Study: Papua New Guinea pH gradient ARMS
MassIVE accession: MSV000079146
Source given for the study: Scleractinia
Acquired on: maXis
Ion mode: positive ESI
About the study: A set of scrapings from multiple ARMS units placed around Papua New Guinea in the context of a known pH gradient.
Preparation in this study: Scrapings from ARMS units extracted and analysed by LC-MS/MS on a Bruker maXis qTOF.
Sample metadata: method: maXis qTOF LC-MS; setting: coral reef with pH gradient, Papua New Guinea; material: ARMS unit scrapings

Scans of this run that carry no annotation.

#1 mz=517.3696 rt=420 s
517.374 100
315.130 26
124.080 13
158.960 12
456.356 10
107.966 10
155.068 10
388.850 10
278.161 10
237.055 10
244.976 10
262.028 9
165.057 9
418.218 9

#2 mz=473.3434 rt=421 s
473.346 100
161.027 10
364.903 9
354.894 8
411.199 8
248.908 7
429.366 7
226.071 7
200.945 7
329.138 7
366.119 7
335.179 6
365.310 6
385.119 6

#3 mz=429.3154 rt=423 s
429.319 100
294.114 9
125.026 9
177.166 9
241.185 9
385.171 9
158.971 8
324.322 8
159.963 8
191.022 7
143.086 7
162.927 7
97.099 7
147.111 7

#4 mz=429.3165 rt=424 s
429.316 100
151.000 11
226.945 10
311.290 10
241.185 9
289.148 9
365.199 9
93.069 9
143.081 9
329.102 9
123.002 8
216.925 8
311.192 8
393.191 8

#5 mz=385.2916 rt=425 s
385.294 100
383.305 24
243.040 23
290.884 22
191.170 20
222.946 20
314.109 19
149.997 19
140.036 17
142.040 17
228.008 17
379.233 15
121.096 15
162.919 15

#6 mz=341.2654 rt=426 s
135.114 100
217.158 52
109.064 23
199.147 22
173.130 21
123.113 20
91.054 18
143.086 17
136.123 15
149.100 14
107.084 14
145.102 13
189.126 13
171.108 13

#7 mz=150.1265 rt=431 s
135.103 100
134.096 45
120.080 17
150.126 17
136.107 13
106.066 4
108.081 3
132.078 3
118.061 3

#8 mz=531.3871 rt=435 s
531.386 100
495.346 24
304.203 10
496.359 10
107.967 10
378.915 10
385.194 10
346.916 10
211.094 9
175.955 9
413.122 9
200.954 9
378.106 9
240.910 9

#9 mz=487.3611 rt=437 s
487.360 100
303.253 10
404.160 9
95.084 9
238.928 8
368.200 8
418.346 8
367.189 7
485.300 7
367.246 7
422.803 7
213.138 7
225.148 7
336.853 7

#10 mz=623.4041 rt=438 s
623.404 100
295.162 26
605.238 20
605.404 16
495.250 15
606.393 13
312.157 12
161.093 12
545.210 11
621.402 11
263.187 11
352.899 11
302.886 10
320.220 10

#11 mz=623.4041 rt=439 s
623.405 100
605.422 18
605.237 16
531.342 15
620.445 14
606.408 10
312.174 9
313.221 8
268.120 8
199.034 7
264.936 7
421.125 7
549.324 7
435.171 7

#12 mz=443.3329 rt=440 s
443.333 100
369.127 12
210.065 10
95.090 9
287.138 9
369.162 9
158.960 8
177.158 8
339.204 8
347.194 8
203.177 8
265.192 8
317.184 8
310.146 7

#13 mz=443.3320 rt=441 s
443.335 100
220.930 14
205.125 13
220.951 12
315.180 11
180.057 11
316.158 11
305.896 10
158.018 10
323.164 10
293.135 10
212.937 9
221.105 9
361.243 9

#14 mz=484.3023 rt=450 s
347.193 100
484.308 86
133.097 31
330.246 29
348.193 29
324.234 26
243.130 24
186.010 22
282.176 21
176.156 20
217.116 19
95.090 18
352.278 17
255.212 17

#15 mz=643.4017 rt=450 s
341.179 100
342.178 38
347.198 19
288.929 15
195.114 14
360.200 13
309.150 13
345.261 12
162.072 12
360.049 12
640.311 12
307.950 12
344.175 11
158.958 11

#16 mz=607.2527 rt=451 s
607.254 100
200.952 21
547.231 16
580.261 14
548.237 12
206.112 12
487.427 11
158.963 11
305.899 11
263.073 11
226.956 10
473.196 10
305.230 10
173.084 9

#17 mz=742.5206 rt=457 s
487.264 100
488.270 49
510.301 15
404.915 15
498.893 14
486.190 14
331.022 13
428.241 13
326.209 13
330.917 12
336.921 12
493.891 12
277.183 12
317.189 12

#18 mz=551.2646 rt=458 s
551.265 100
533.264 15
116.112 13
346.897 11
549.396 11
413.001 11
437.304 10
141.088 10
256.855 10
383.898 10
491.249 10
220.930 9
507.275 9
541.303 9

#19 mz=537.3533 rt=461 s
537.353 100
262.922 17
477.335 16
232.150 15
478.325 14
368.111 13
197.980 13
231.098 12
200.953 12
365.089 11
347.246 11
470.287 11
359.811 10
503.379 10

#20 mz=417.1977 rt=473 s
349.213 100
350.212 57
329.228 22
135.115 19
323.276 18
117.072 15
233.231 15
122.071 14
351.218 14
272.249 14
283.250 14
373.303 13
163.117 13
313.200 13

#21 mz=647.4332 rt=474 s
343.194 100
499.237 29
344.193 26
226.947 25
361.200 21
521.256 21
449.356 20
289.149 20
522.261 18
572.239 18
515.244 16
350.216 15
347.196 15
273.100 14

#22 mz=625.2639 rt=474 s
625.269 100
538.261 39
565.245 30
566.248 29
539.263 20
581.277 18
607.257 16
608.261 9
567.263 8
568.284 8
200.956 7
466.235 7
494.267 7
582.277 7

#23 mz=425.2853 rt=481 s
425.288 100
121.101 15
131.086 12
293.204 10
151.162 10
149.128 10
122.091 10
168.944 10
137.143 9
313.200 9
350.100 9
211.893 9
369.212 9
197.085 9

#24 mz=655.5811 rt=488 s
339.285 100
340.287 19
458.907 11
341.308 10
653.396 10
653.472 10
337.243 9
158.976 9
234.906 9
314.117 9
390.116 9
339.337 8
468.899 8
386.234 8

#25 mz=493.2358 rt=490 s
243.100 100
220.933 39
292.141 24
491.188 24
291.134 23
244.104 22
379.062 18
351.229 17
242.090 16
179.097 16
123.113 15
491.382 14
193.057 14
225.091 14

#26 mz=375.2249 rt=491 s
105.068 100
362.189 58
375.229 43
204.174 39
182.101 39
153.000 37
169.101 35
103.053 35
313.203 35
373.187 33
312.140 29
333.256 26
373.160 26
205.125 22

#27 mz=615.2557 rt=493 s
539.245 100
540.246 24
359.222 14
613.414 14
382.943 13
427.220 12
406.186 11
285.102 11
176.129 10
375.228 10
186.141 10
226.949 10
411.106 9
541.253 9

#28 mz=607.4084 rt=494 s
607.414 100
200.951 14
336.931 8
516.351 8
515.354 7
221.158 7
555.523 6
472.185 5
464.308 5
317.175 5
403.032 5
263.124 5
513.346 5
363.301 5

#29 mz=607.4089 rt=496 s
200.950 100
607.416 40
367.073 25
473.157 22
232.090 21
215.030 20
226.949 18
545.237 18
369.189 18
396.315 16
537.190 16
194.948 16
405.156 16
438.195 16

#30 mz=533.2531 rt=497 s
533.254 100
515.243 73
516.248 17
505.252 13
262.923 13
518.224 12
531.385 9
249.156 9
226.955 8
531.235 8
515.412 8
513.245 8
253.165 8
281.140 8

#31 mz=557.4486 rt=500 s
301.211 100
302.210 24
200.961 19
173.075 18
288.929 17
455.159 16
226.955 16
278.883 15
363.220 15
332.258 14
216.917 13
435.251 13
555.332 12
474.349 12

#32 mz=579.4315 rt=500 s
301.208 100
131.004 19
420.285 18
543.826 16
235.129 15
561.308 15
385.190 14
125.095 13
261.163 13
159.079 13
289.161 13
304.915 13
109.101 12
577.425 12

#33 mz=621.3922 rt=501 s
621.389 100
158.970 13
239.088 12
350.219 12
311.100 11
371.187 11
558.420 11
253.133 11
337.930 11
177.087 11
226.946 10
304.911 10
265.980 10
200.944 9

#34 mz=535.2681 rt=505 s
535.272 100
327.223 22
213.155 17
508.277 14
205.077 14
382.823 13
533.318 13
128.958 13
434.115 13
137.098 12
262.916 12
309.132 12
533.253 12
433.364 12

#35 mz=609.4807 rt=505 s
327.226 100
328.233 19
200.953 9
607.409 6
607.305 6
450.234 5
246.972 4
282.310 4
295.115 4
533.254 4
329.233 4
590.400 3
329.991 3
387.264 3

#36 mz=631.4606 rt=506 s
327.228 100
328.230 49
226.953 21
265.251 10
545.196 9
333.144 9
281.204 9
561.388 9
158.964 9
326.221 8
573.458 8
339.213 8
605.261 8
395.045 7

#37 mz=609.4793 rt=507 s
327.223 100
200.952 26
328.226 25
607.400 16
320.957 12
432.055 11
226.949 11
481.116 11
404.911 10
118.071 10
311.142 10
589.412 10
268.944 9
457.172 9

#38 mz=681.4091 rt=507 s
681.410 100
226.950 20
270.979 18
216.922 18
375.270 18
376.200 17
381.305 17
604.391 16
589.339 15
297.138 15
323.214 14
575.378 14
421.292 13
467.313 13

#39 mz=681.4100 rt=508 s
681.409 100
327.224 20
244.976 15
679.482 14
353.260 14
393.234 13
599.188 13
429.118 13
373.895 13
155.085 12
324.259 12
665.373 12
262.189 12
411.125 12

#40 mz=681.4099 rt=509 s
681.414 100
589.341 13
624.314 11
200.953 11
527.312 11
388.865 10
413.250 10
664.415 10
409.053 10
603.375 10
109.099 9
216.919 9
280.186 9
292.215 9

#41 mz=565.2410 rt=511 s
565.241 100
226.949 47
521.254 27
169.106 16
478.269 15
503.245 15
432.170 12
504.241 12
198.975 12
502.444 12
493.258 11
228.116 11
492.214 11
135.039 11

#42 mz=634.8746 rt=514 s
226.952 100
315.921 18
253.105 17
280.893 17
395.226 17
149.135 16
294.923 16
458.203 16
158.960 15
283.146 15
285.228 15
133.106 15
362.929 15
367.214 15

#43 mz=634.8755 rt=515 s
226.948 100
362.927 23
158.959 18
263.138 17
227.954 16
372.177 16
165.124 16
429.267 14
332.196 14
341.242 13
147.115 13
294.938 13
383.224 13
257.110 12

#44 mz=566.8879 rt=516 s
226.949 100
158.963 51
565.277 33
564.376 18
475.367 16
494.997 16
133.080 16
227.951 16
294.940 16
295.187 15
228.959 15
431.236 15
107.967 14
477.266 13

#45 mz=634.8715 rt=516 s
226.950 100
220.936 16
315.197 15
431.236 14
90.973 13
575.317 13
239.171 13
158.963 12
173.139 12
285.216 12
327.227 11
132.054 11
362.934 11
370.180 11

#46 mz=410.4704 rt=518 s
410.470 100
186.221 23
172.002 15
122.099 11
303.801 11
133.115 10
242.287 10
215.264 10
224.151 9
299.063 9
369.185 9
126.027 8
310.301 8
199.020 7

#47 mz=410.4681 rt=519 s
410.473 100
408.331 12
214.262 11
109.099 10
186.220 10
90.977 10
234.120 10
168.078 9
408.403 9
130.076 8
154.984 8
281.100 8
353.288 8
125.095 8

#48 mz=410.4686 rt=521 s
410.471 100
173.076 12
187.003 11
212.232 10
243.282 10
161.000 10
197.132 8
215.255 8
242.281 8
341.243 8
408.359 7
158.184 7
271.317 7
226.958 7

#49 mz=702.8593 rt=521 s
226.949 100
385.228 33
362.924 26
294.939 22
372.159 17
441.309 15
585.386 14
330.114 14
228.951 13
386.242 13
341.165 13
430.925 13
465.282 13
363.168 13

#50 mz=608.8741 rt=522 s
336.925 100
200.952 31
404.916 28
221.072 17
283.199 17
429.881 17
556.831 17
607.346 16
226.951 16
269.157 16
285.212 16
95.088 15
265.980 15
553.164 14

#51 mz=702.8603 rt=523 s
226.951 100
362.925 44
294.935 29
245.067 24
343.185 24
336.939 20
379.318 20
347.149 18
242.919 18
480.824 17
664.393 17
247.199 17
362.125 17
353.257 16

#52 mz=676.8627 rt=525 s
200.951 100
226.956 33
336.927 24
404.910 23
158.959 18
675.348 18
135.004 17
302.192 17
632.823 17
378.984 16
505.237 16
582.878 16
183.082 15
674.583 15

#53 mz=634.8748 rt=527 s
226.952 100
362.935 23
598.932 19
158.966 18
430.907 16
311.122 16
221.135 15
335.178 15
291.115 14
618.409 13
451.312 13
370.265 13
185.127 12
217.187 12

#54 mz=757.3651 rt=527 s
379.187 100
397.198 53
226.951 51
439.204 42
663.372 33
661.387 27
380.203 27
440.193 25
337.186 24
697.339 20
209.827 15
158.957 15
477.226 15
637.339 14

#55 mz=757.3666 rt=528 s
379.183 100
397.238 74
380.185 39
661.366 32
439.208 30
663.386 29
440.211 25
698.371 24
699.333 24
399.240 23
697.368 23
662.368 23
226.950 20
398.238 20

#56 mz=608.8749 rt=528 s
200.950 100
226.949 19
336.930 19
261.144 18
340.196 16
265.956 16
576.900 15
325.136 14
328.360 14
577.402 13
578.905 13
144.942 13
544.374 13
369.308 12

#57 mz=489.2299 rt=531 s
224.136 100
209.113 89
377.106 29
113.022 21
225.141 20
204.956 19
264.980 16
289.087 15
142.976 15
255.101 14
489.230 11
168.073 10
317.087 10
112.009 9

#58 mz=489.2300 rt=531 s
224.136 100
209.114 62
113.020 39
377.105 33
255.103 20
168.075 18
289.089 16
210.115 16
489.229 16
167.065 14
264.981 13
225.135 10
317.089 9
487.380 8

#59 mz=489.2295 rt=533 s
209.112 100
224.138 56
113.021 42
195.093 34
225.141 26
377.102 26
264.979 19
379.108 17
489.232 17
106.955 17
142.969 16
216.920 15
153.057 14
210.122 14

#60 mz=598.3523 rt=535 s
598.356 100
459.211 15
226.946 13
430.922 12
135.007 11
498.908 11
596.345 11
255.970 10
267.132 10
167.082 9
349.229 9
265.965 8
158.963 8
200.948 8
